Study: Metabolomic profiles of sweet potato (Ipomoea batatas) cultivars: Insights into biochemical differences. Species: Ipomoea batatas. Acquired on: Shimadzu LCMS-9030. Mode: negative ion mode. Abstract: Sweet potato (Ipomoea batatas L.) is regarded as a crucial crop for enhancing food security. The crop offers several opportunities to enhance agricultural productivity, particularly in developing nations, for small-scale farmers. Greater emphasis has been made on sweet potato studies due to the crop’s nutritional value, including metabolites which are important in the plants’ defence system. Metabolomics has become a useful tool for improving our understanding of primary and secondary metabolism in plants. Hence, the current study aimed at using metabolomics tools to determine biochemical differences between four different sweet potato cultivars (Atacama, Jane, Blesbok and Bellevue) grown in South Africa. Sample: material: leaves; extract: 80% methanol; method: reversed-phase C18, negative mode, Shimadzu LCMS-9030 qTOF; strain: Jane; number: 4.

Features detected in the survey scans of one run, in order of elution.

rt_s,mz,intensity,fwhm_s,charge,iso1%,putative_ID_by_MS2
31,262.930,4.6e3,2,1,26,
31,388.938,2.7e4,2,1,31,
31,387.941,2.3e4,2,-,-,
31,386.940,5.0e4,2,-,-,
31,472.925,2.1e4,2,-,-,
31,426.921,1.6e4,2,-,-,
31,474.924,1.5e4,2,1,39,
31,473.927,1.2e4,2,-,-,
31,428.919,1.1e4,2,1,39,
31,500.921,1.0e4,2,-,-,
31,358.945,9.2e3,2,-,-,
31,427.922,8.6e3,2,-,-,
31,502.919,7.8e3,2,1,47,
31,501.922,6.1e3,2,-,-,
31,540.903,5.2e3,2,-,-,
31,360.943,4.7e3,2,1,31,
32,556.886,5.8e3,1,-,-,
32,442.906,6.5e3,1,-,-,
32,246.962,6.2e3,3,1,22,
32,558.885,5.5e3,2,1,51,
32,272.959,1.1e5,3,1,32,
32,244.964,1.8e4,3,-,-,
32,554.863,7.7e3,1,1,44,
32,245.965,6.6e3,3,-,-,
33,440.882,1.8e4,1,1,32,
33,114.988,4.6e3,3,1,17,
33,158.978,2.2e4,3,-,-,
33,524.844,5.1e3,1,1,35,
33,159.980,4.7e3,3,-,-,
33,242.940,9.9e3,1,1,19,
33,326.901,7.5e3,1,1,21,
33,410.863,8.3e3,1,1,19,
33,317.055,1.2e4,3,-,-,
33,333.059,5.2e3,3,-,-,
34,461.152,1.2e4,3,1,20,C16H29O15-
35,225.061,1.4e4,26,1,10,
35,471.076,1.0e4,2,1,17,
35,387.115,5.7e4,2,1,16,
35,341.109,2.7e4,2,1,16,
35,179.056,2.3e4,10,1,11,
35,292.008,7.5e3,3,1,9,
35,275.018,5.8e3,2,-,-,
36,161.045,7.9e3,15,-,-,
36,421.076,6.4e4,2,1,17,C17H18NaO11-
36,371.120,3.1e4,3,1,17,
36,405.105,1.1e4,4,1,24,
36,215.033,1.0e4,9,1,9,
36,486.220,4.8e3,2,1,22,
36,607.210,8.1e3,4,1,31,
36,378.090,6.4e3,8,-,-,
37,379.084,1.5e4,7,1,18,
37,451.123,4.9e3,7,-,-,
37,533.173,2.2e5,4,1,22,
37,363.034,4.8e3,7,-,-,
37,383.120,8.8e4,6,1,16,C14H23O12-
38,191.056,2.4e5,9,1,11,
38,404.105,2.7e4,6,-,-,
38,165.040,5.5e3,7,1,11,
38,377.086,4.3e4,8,-,-,
38,453.102,9.0e3,7,-,-,
39,207.051,1.2e4,9,1,9,
39,528.143,6.8e3,6,1,35,
39,115.003,5.1e3,10,-,-,
39,527.139,3.6e4,6,-,-,
39,185.022,2.2e4,9,-,-,
40,391.106,8.0e3,5,1,21,
40,333.060,5.7e3,15,1,18,
40,133.014,2.9e4,8,-,-,
42,421.040,5.1e3,14,1,21,
44,191.020,1.6e5,11,1,8,
44,111.008,2.4e4,9,-,-,
44,421.003,1.1e4,6,1,18,
44,203.020,7.8e3,12,-,-,
44,173.009,9.0e3,11,1,10,
44,458.959,5.9e3,6,-,-,
48,439.080,1.6e4,17,1,17,
48,431.105,4.8e3,12,1,25,
52,369.083,1.2e4,8,1,20,
52,461.152,4.9e3,19,1,23,
56,359.099,8.0e3,9,-,-,
57,501.147,5.0e3,10,-,-,
58,371.099,1.2e4,13,1,23,C16H19O10-
58,331.067,8.7e3,9,1,19,C13H15O10-
59,159.030,8.2e3,9,1,9,
63,429.089,1.4e4,13,-,-,
64,395.029,7.4e3,11,-,-,C13H15O12S-
68,315.072,6.2e3,10,1,17,C13H15O9-
73,341.088,6.5e3,13,-,-,
76,301.057,1.1e4,13,-,-,C12H13O9-
76,369.083,9.8e3,19,1,20,C16H17O10-
79,391.044,4.9e3,21,-,-,
81,191.019,7.2e3,17,-,-,
87,353.233,5.6e3,14,-,-,
88,353.210,7.0e3,14,-,-,
88,745.140,6.6e3,17,-,-,
89,451.058,1.3e4,18,1,22,
90,353.088,4.5e5,19,-,-,
90,355.094,2.2e4,17,1,15,
90,707.184,7.8e4,11,1,37,C32H35O18-
91,178.994,5.2e3,15,-,-,
91,354.092,1.1e5,17,-,-,
91,729.166,3.2e4,16,1,38,C32H34NaO18-
92,365.019,1.3e4,12,1,16,
94,376.074,4.7e3,23,-,-,
94,375.070,2.6e4,24,-,-,
102,447.115,5.0e3,8,1,27,
103,341.088,2.1e4,10,-,-,
109,137.024,1.6e4,10,-,-,
120,343.103,4.9e3,11,-,-,
121,344.099,1.3e4,10,-,-,
122,334.070,7.9e3,10,1,22,
130,407.065,4.8e3,20,1,21,
131,339.072,7.6e3,14,-,-,
135,375.070,5.1e3,16,1,20,
135,353.088,6.8e4,15,1,18,C16H17O9-
140,369.083,2.6e4,20,1,19,C16H17O10-
141,207.051,5.9e3,22,-,-,
145,299.077,6.4e3,12,-,-,
161,417.104,5.4e3,14,-,-,
164,439.089,6.8e3,19,-,-,
172,341.088,2.1e4,9,1,19,
174,411.989,5.0e3,5,1,25,
175,179.035,1.3e5,12,1,11,
175,135.045,1.8e4,14,-,-,
176,421.076,1.2e4,13,1,23,
178,695.184,4.9e3,12,-,-,
181,353.016,4.7e3,3,-,-,
183,353.234,5.6e3,20,-,-,
184,708.348,5.8e3,1,-,-,
185,708.362,8.5e3,3,-,-,
186,708.392,7.1e3,10,-,-,
186,745.138,4.7e3,21,-,-,
189,451.060,1.6e4,20,-,-,
189,353.010,7.5e3,7,-,-,
190,729.166,6.1e4,22,1,38,C32H34NaO18-
190,354.092,1.2e5,23,-,-,
190,191.056,5.1e4,22,-,-,C7H11O6-
191,760.096,9.1e3,20,-,-,
191,353.088,5.0e5,25,-,-,
191,707.184,5.2e5,20,1,45,C32H35O18-
191,709.057,4.7e3,2,-,-,
192,761.101,5.6e3,21,-,-,
193,708.333,5.5e3,9,-,-,
193,727.174,8.2e3,18,1,40,
193,709.335,4.7e3,7,1,30,
194,355.094,2.4e4,23,-,-,
194,173.045,8.4e3,20,-,-,
197,707.363,7.3e3,2,-,-,
198,375.070,1.0e4,11,-,-,C16H16NaO9-
200,367.104,5.8e3,7,-,-,
200,707.348,5.1e3,3,-,-,
200,599.199,4.9e3,7,1,37,C27H35O15-
201,531.115,8.5e3,6,-,-,C25H23O13-
201,441.095,6.7e3,10,-,-,
201,815.167,5.4e3,7,-,-,
202,439.089,1.2e5,10,1,23,
203,399.096,8.0e3,5,-,-,
204,443.193,4.3e4,5,1,25,
205,427.088,6.8e3,10,1,25,
205,459.151,1.3e4,7,1,25,
205,341.088,9.3e3,4,1,20,
207,395.099,2.7e4,11,1,21,
207,377.055,2.4e4,5,1,19,C14H17O10S-
208,369.083,1.4e4,4,-,-,C16H17O10-
208,543.046,9.4e3,4,1,28,C21H19O15S-
208,487.125,4.6e3,5,1,33,
209,705.168,1.1e4,14,1,36,
210,646.179,6.1e3,9,-,-,
210,837.193,1.9e4,5,1,46,
210,595.168,1.3e4,4,-,-,
211,305.070,6.1e4,5,1,15,
212,353.088,3.8e5,5,1,21,
212,191.056,2.8e4,5,1,9,C7H11O6-
212,729.166,1.4e4,4,1,40,
212,191.014,8.6e3,5,-,-,
212,375.070,7.6e3,6,1,24,
212,427.071,4.9e3,6,1,24,
212,707.184,1.1e5,4,1,35,C32H35O18-
212,836.184,6.5e3,7,-,-,
213,711.158,2.6e4,3,1,40,
213,663.140,4.7e3,4,1,41,
214,547.110,7.2e3,7,1,32,
214,313.072,6.9e3,4,1,23,C17H13O6-
215,527.051,6.5e3,4,1,28,
215,439.089,3.3e4,4,1,22,
215,292.083,2.1e4,6,1,16,C14H14NO6-
215,885.211,1.2e4,5,1,45,
215,617.192,6.9e3,4,1,36,
216,621.165,6.4e3,3,1,38,
216,447.151,5.7e3,4,1,23,
216,337.093,5.3e3,4,1,22,
216,838.228,4.8e3,6,-,-,
217,533.126,4.7e4,8,1,24,C25H25O13-
217,869.215,1.3e4,12,1,45,
217,438.141,1.3e4,4,1,18,C20H24NO10-
217,263.096,7.9e3,5,-,-,
217,824.206,5.9e3,5,-,-,
217,839.240,5.6e3,4,-,-,
217,795.219,3.4e4,4,1,42,
217,321.102,7.7e3,5,1,18,
